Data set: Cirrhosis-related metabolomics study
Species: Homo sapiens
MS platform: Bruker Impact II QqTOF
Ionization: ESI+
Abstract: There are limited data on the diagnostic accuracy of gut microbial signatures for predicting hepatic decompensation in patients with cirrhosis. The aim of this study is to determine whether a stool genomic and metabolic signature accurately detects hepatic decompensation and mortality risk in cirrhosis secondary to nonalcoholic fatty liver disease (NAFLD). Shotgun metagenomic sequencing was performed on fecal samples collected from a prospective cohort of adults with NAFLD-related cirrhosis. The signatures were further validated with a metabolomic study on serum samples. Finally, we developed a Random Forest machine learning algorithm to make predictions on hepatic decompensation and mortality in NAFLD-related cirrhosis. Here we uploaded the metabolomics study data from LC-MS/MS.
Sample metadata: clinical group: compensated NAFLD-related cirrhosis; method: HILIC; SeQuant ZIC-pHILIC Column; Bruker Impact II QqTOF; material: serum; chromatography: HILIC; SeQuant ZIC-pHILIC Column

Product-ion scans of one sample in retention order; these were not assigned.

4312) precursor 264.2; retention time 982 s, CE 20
118.1 100

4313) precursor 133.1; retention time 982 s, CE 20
70.1 100
116.1 24

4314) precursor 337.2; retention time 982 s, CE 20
191.1 20
337.2 100

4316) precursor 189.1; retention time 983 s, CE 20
84.1 100
144.1 82

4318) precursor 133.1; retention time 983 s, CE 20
70.1 100
86.1 7
116.1 13

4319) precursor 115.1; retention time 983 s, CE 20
70.1 100

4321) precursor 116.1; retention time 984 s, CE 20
70.1 100

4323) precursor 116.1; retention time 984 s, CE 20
70.1 100

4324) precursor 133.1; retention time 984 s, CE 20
70.1 100
71.1 6
116.1 16

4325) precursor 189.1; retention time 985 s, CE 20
84.1 100
189.1 79

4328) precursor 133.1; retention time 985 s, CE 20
70.1 100
116.1 19

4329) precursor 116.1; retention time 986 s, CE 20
70.1 100

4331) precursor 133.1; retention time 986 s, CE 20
70.1 100
71.1 7
116.1 18

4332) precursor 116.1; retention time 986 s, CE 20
70.1 100

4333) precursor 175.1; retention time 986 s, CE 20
70.1 100

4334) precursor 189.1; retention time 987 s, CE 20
84.1 100
144.1 58

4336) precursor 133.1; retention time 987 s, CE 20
70.1 100
71.1 7
116.1 21

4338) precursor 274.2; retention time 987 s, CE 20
99.0 100

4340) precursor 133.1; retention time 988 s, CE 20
70.1 100
71.1 6
115.1 2
116.1 20

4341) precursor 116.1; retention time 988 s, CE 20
70.1 100

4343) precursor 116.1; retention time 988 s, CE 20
70.1 100
116.1 11

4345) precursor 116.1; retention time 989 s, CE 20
70.1 100

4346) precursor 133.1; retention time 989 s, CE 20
70.1 100
71.1 4
116.1 19

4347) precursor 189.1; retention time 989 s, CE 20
84.1 100
130.1 28
144.1 55
189.1 73

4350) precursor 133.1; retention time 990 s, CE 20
70.1 100
71.1 6
116.1 20

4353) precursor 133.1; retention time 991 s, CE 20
70.1 100
71.1 6
116.1 17

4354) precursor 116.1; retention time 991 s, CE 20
70.1 100

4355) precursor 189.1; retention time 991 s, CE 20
84.1 100
130.1 20
144.1 56
189.1 52

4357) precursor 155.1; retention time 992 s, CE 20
110.1 100

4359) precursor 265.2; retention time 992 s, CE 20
70.1 30
115.1 13
116.1 62
133.1 100
134.1 7
246.2 6
